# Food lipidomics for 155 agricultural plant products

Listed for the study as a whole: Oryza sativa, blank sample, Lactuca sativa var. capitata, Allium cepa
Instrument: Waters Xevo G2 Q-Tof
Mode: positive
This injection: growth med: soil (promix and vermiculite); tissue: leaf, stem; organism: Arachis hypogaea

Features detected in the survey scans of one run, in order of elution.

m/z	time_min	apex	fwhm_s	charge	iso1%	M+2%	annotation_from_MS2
1046.784	5.96	1.2e4	8	1	59	21
868.678	5.98	3.2e3	14	1	63	-
397.379	5.98	2.9e3	8	-	-	-
840.653	5.98	2.8e3	8	1	46	-
818.683	6.00	1.9e4	7	1	54	17	C50H92NO7+
815.668	6.00	3.4e3	7	-	-	-
823.671	6.00	3.4e3	8	1	81	-
1073.811	6.00	3.2e3	7	-	-	-
383.368	6.00	2.1e3	7	-	-	-
830.682	6.03	9.2e4	9	1	57	-	C51H92NO7+
828.644	6.03	3.8e4	10	1	54	-
747.605	6.03	1.7e4	15	1	54	17
395.366	6.03	7.4e3	11	1	32	-
765.619	6.03	5.6e3	9	1	51	-
561.487	6.07	9.0e3	6	-	-	-
784.653	6.07	5.1e3	14	1	17	-
871.570	6.09	1.1e6	8	1	59	18
1054.791	6.09	1.6e4	8	1	71	-
668.652	6.09	1.5e4	8	-	-	-
648.607	6.09	1.4e4	6	1	52	13
872.906	6.09	3.8e3	6	-	-	-
593.273	6.09	2.1e3	14	-	-	-
630.590	6.14	2.9e3	6	-	-	-
832.701	6.17	1.1e5	9	1	58	17	Sitoindoside I, C51H90O7 [M+NH4]+
397.382	6.17	1.4e4	9	1	32	-
569.433	6.17	1.0e4	14	1	35	6
568.425	6.17	6.8e3	9	-	-	-
680.655	6.17	6.2e3	6	-	-	-
401.289	6.17	6.1e3	13	-	-	-
782.643	6.20	2.1e4	8	1	60	-
1048.801	6.20	2.1e4	6	1	67	-
824.680	6.20	2.1e3	6	-	-	-
900.746	6.24	1.4e4	8	1	55	-
1460.966	6.24	2.2e3	9	-	-	-
870.692	6.27	1.5e4	17	1	63	-
858.715	6.27	1.1e4	9	1	54	-	C53H96NO7+
842.664	6.27	1.1e4	11	1	52	30	C48H93NO8P+
646.592	6.27	8.1e3	7	1	42	-
629.565	6.27	2.6e3	7	-	-	-
1030.792	6.32	1.1e4	10	1	37	22
1031.788	6.32	7.3e3	9	1	34	-
575.500	6.32	2.4e3	11	-	-	-
712.684	6.35	5.5e3	6	-	-	-
632.597	6.37	1.5e4	7	1	47	-
644.597	6.37	7.2e3	6	1	45	-
648.607	6.37	2.3e3	6	-	-	-
1056.810	6.39	5.0e3	6	-	-	-
1024.804	6.41	1.1e4	5	1	66	27
1057.798	6.41	2.1e3	8	-	-	-
694.672	6.43	6.8e3	5	1	44	-
553.439	6.44	4.6e4	19	1	42	10
552.432	6.44	1.6e4	14	-	-	-
535.430	6.44	3.5e3	8	-	-	-
846.718	6.47	4.4e3	7	1	48	-
858.717	6.50	2.0e4	7	1	54	-	C53H96NO7+
1462.985	6.50	4.7e3	7	1	86	31
646.597	6.50	2.2e3	5	1	33	-
856.682	6.52	5.0e3	6	1	45	-
589.518	6.59	3.9e4	6	1	42	8
884.713	6.60	4.3e3	17	1	60	-
697.687	6.60	3.3e3	5	-	-	-
782.640	6.62	5.1e3	11	1	45	-
1076.837	6.62	3.7e3	6	1	56	30
1032.804	6.62	3.0e3	7	1	80	-
536.433	6.62	2.9e3	11	1	21	-
860.732	6.63	2.7e4	5	1	58	22	C53H98NO7+
566.446	6.63	4.9e3	7	1	49	11
397.382	6.63	2.7e3	6	-	-	-
658.612	6.65	3.0e3	6	1	61	32
872.709	6.65	2.0e3	17	-	-	-
535.508	6.69	5.4e3	21	-	-	-
928.781	6.69	2.2e3	4	1	64	-
646.612	6.70	5.3e3	5	1	40	-
873.583	6.70	2.1e3	6	1	33	-
1447.968	6.72	2.0e3	7	1	105	-
1058.825	6.73	3.3e3	9	-	-	-
850.615	6.73	2.1e3	5	1	43	-
1464.992	6.73	8.4e3	7	-	-	-
1465.998	6.75	7.5e3	8	1	52	-
1059.825	6.75	2.3e3	7	-	-	-
720.650	6.75	2.8e3	6	-	-	-
758.566	6.76	2.6e3	25	1	52	-
708.652	6.78	2.1e3	6	-	-	-
536.433	6.78	2.8e3	5	-	-	-
536.511	6.78	2.1e3	13	-	-	-
870.698	6.79	2.3e3	6	-	-	-
749.623	6.79	3.5e3	4	-	-	-
670.633	6.79	2.8e3	5	-	-	-
437.473	6.80	7.3e3	6	-	-	-
672.628	6.80	4.6e3	5	1	47	-
898.725	6.80	3.9e3	23	-	-	-
603.537	6.80	2.7e3	6	-	-	-
1052.837	6.80	2.5e3	5	-	-	-
716.669	6.81	1.1e4	5	1	59	17
750.629	6.81	2.1e3	9	1	36	-
1465.001	6.83	2.5e3	6	-	-	-
436.487	6.83	2.4e3	7	-	-	-
660.628	6.87	2.7e4	5	1	51	11
1034.826	6.87	3.7e3	5	1	69	27
397.383	6.87	2.5e3	6	-	-	-
557.528	6.88	4.9e3	4	1	44	-
864.632	6.90	1.2e4	5	1	67	30
574.555	6.90	9.2e3	6	1	44	-
296.258	6.90	8.1e3	5	1	19	-
255.231	6.91	4.0e3	6	1	22	-
1467.008	6.96	8.3e3	10	-	-	-
886.743	6.97	2.9e3	3	-	-	-
1468.013	6.97	6.8e3	8	-	-	-
580.461	6.99	3.8e3	10	1	55	8
1469.017	6.99	3.3e3	5	-	-	-
1449.985	6.99	2.1e3	8	1	80	-
714.653	7.00	4.3e3	3	1	36	18
722.666	7.01	5.1e3	6	1	45	20
654.657	7.03	2.3e3	6	-	-	-
766.649	7.05	2.8e4	5	1	58	-
617.550	7.05	2.5e4	6	1	47	10
535.429	7.05	1.3e4	11	-	-	-
857.520	7.05	8.1e3	5	1	48	-
855.518	7.05	7.2e3	5	1	56	-
712.661	7.05	2.4e3	6	1	61	-
1010.832	7.07	5.5e3	6	1	79	29
749.621	7.07	5.0e3	7	-	-	-
941.654	7.07	2.9e3	6	1	57	-
698.589	7.11	5.4e3	7	1	54	18
812.651	7.11	4.5e3	4	1	50	14
888.766	7.11	2.5e3	6	-	-	-
545.528	7.12	2.0e3	6	-	-	-
857.531	7.13	4.4e3	5	-	-	-
768.664	7.13	1.4e4	5	1	55	13
859.536	7.13	4.7e3	6	1	55	-
750.630	7.13	3.6e3	11	-	-	-
751.635	7.16	3.3e3	5	1	47	-
890.721	7.17	5.4e4	5	1	65	20
932.761	7.17	6.1e3	4	1	41	-
931.749	7.17	4.3e3	6	-	-	-
931.757	7.18	4.3e3	6	-	-	-
559.539	7.21	2.3e3	4	-	-	-
298.274	7.22	4.0e3	5	-	-	-
576.570	7.22	3.8e3	4	-	-	-
698.664	7.23	2.8e3	6	1	54	16
595.482	7.24	3.1e3	11	-	-	-
594.478	7.26	6.1e3	16	-	-	-
580.565	7.26	2.8e3	16	-	-	-
563.539	7.27	8.1e3	17	1	41	-
688.658	7.34	9.3e3	5	1	55	20
872.581	7.34	2.6e3	10	-	-	-
898.709	7.42	3.2e3	7	-	-	-
897.694	7.42	3.0e3	4	-	-	-
892.737	7.45	1.3e5	5	1	65	21	TG 54:8, C57H94O6 [M+NH4]+
933.763	7.45	1.2e4	6	-	-	-
934.774	7.45	1.1e4	5	1	42	12
920.766	7.45	3.3e3	4	1	53	14
1038.851	7.45	2.3e3	8	-	-	-
690.497	7.45	2.2e3	9	-	-	-
784.732	7.47	9.2e3	6	1	43	16
785.734	7.47	5.5e3	7	1	26	-
645.584	7.48	2.3e3	6	1	55	-
854.725	7.48	2.1e3	6	-	-	-
704.632	7.50	1.1e4	6	1	58	13
842.722	7.53	3.3e3	5	1	70	-
916.796	7.55	3.0e3	7	1	77	-
534.420	7.55	2.0e3	10	-	-	-
537.442	7.61	6.6e4	15	1	36	8
880.718	7.61	2.9e3	4	1	62	-
536.436	7.62	6.6e4	21	-	-	-
535.429	7.62	1.6e4	8	-	-	-
553.438	7.62	7.2e3	6	1	43	-
581.434	7.64	1.1e4	8	1	44	13
726.695	7.64	4.6e3	7	1	56	-
782.717	7.66	3.4e3	7	1	47	-
868.737	7.68	5.2e4	7	1	56	20	TG 52:6, C55H94O6 [M+NH4]+
894.753	7.71	1.7e5	6	1	61	23
935.779	7.71	1.4e4	6	-	-	-
936.788	7.71	1.4e4	6	1	45	16
899.707	7.71	3.7e3	6	-	-	-
922.787	7.71	3.0e3	5	-	-	-
856.735	7.75	2.6e3	6	-	-	-
969.594	7.77	2.8e3	6	1	86	-
880.716	7.79	8.0e4	6	1	61	22
921.747	7.79	1.1e4	6	-	-	-
922.754	7.79	1.1e4	6	1	44	-
863.689	7.79	8.9e3	6	1	62	23
197.082	7.79	5.1e3	6	-	-	-
706.651	7.79	4.8e3	12	1	64	-
971.585	7.79	3.8e3	6	-	-	-
908.755	7.79	2.7e3	9	-	-	-
766.648	7.84	4.5e5	6	1	57	18
857.521	7.84	2.1e4	8	1	48	-
855.520	7.84	1.8e4	8	1	55	-
749.621	7.84	1.2e4	5	-	-	-
771.606	7.84	5.1e3	5	-	-	-
942.813	7.84	3.0e3	9	-	-	-
694.651	7.84	2.8e3	6	1	25	-
767.549	7.88	2.2e3	8	-	-	-
870.751	7.95	9.7e4	5	1	63	21	C55H100NO6+
911.782	7.95	9.1e3	7	1	92	-
875.706	7.95	3.0e3	8	1	66	-
896.767	7.96	1.2e5	6	1	64	24	TG 54:6, C57H98O6 [M+NH4]+
938.804	7.96	1.1e4	6	1	49	22
937.795	7.96	8.4e3	6	-	-	-	C59H105N2O6+
